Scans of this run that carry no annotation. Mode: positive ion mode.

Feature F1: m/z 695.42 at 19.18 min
# large (over 10%)
357.217; 535.237; 549.213; 551.321; 567.218; 567.912; 613.277; 615.449; 627.082; 659.162; 676.768; 677.314; 678.390
# small (up to 10%)
638.453

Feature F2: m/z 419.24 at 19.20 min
# large (over 10%)
373.257; 383.067; 401.062
# small (up to 10%)
292.159; 329.266; 331.211; 355.069; 357.267; 359.229; 375.081; 384.189; 391.192; 398.468; 402.068

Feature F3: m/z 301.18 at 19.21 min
# large (over 10%)
241.098; 255.232; 265.258; 273.071; 283.087
# small (up to 10%)
189.004; 199.151; 201.160; 223.155; 227.224; 229.142; 237.138; 242.948; 283.974

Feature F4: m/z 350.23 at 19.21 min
# large (over 10%)
304.139; 305.169; 314.239; 315.145; 332.154; 333.064
# small (up to 10%)
181.144; 194.113; 286.042; 287.074; 290.234; 308.910; 318.091; 331.139

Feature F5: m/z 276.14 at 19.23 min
# large (over 10%)
230.128; 232.182; 234.077; 248.187; 258.009
# small (up to 10%)
163.127; 176.043; 202.061; 216.149; 220.024; 235.165; 244.194; 255.184; 259.127

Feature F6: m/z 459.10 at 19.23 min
# large (over 10%)
276.952; 283.225; 295.212; 301.002; 395.044; 413.173; 423.209; 440.126; 441.088
# small (up to 10%)
313.200; 397.288; 405.074; 415.218; 421.985

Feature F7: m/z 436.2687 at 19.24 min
# large (over 10%)
391.174; 401.136; 405.201; 418.215; 419.029
# small (up to 10%)
290.299; 309.287; 347.314; 361.317; 372.269; 373.088; 400.279; 409.061; 417.123

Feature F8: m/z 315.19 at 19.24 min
# large (over 10%)
241.212; 269.148; 279.319; 297.067; 315.188
# small (up to 10%)
188.987; 227.197; 251.063; 253.118; 255.149; 257.258; 287.116; 298.081; 300.146

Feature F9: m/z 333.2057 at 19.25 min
# large (over 10%)
287.027; 297.057; 315.123
# small (up to 10%)
221.121; 245.159; 255.023; 269.286; 271.178; 273.102; 289.093; 301.078; 305.217; 314.266; 316.181

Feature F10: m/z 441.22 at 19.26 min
# large (over 10%)
377.053; 395.164; 405.214; 423.129
# small (up to 10%)
222.127; 313.174; 314.125; 353.271; 369.209; 387.200; 397.166; 398.262; 406.153; 424.099

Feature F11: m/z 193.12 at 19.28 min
# large (over 10%)
136.957; 175.011
# small (up to 10%)
109.025; 118.976; 123.080; 134.999; 147.054; 149.109; 150.156; 151.034; 165.014; 176.060

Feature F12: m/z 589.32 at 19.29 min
# large (over 10%)
553.213; 571.019; 572.144
# small (up to 10%)
401.050; 461.180; 469.209; 530.996; 535.277; 543.233; 544.532; 545.342; 559.294; 570.366; 577.560

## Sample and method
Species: Spheciospongia vesparium
Mass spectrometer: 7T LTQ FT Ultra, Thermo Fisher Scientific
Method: reverse phase LC, positive ESI, FT-ICR
Material: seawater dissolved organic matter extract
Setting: near-shore hard bottom reef
Treatment: inhalant reef water
Title: MetaboLights MTBLS281 - GNPS Sponge exhalent seawater contains a unique chemical profile of dissolved organic matter
Repository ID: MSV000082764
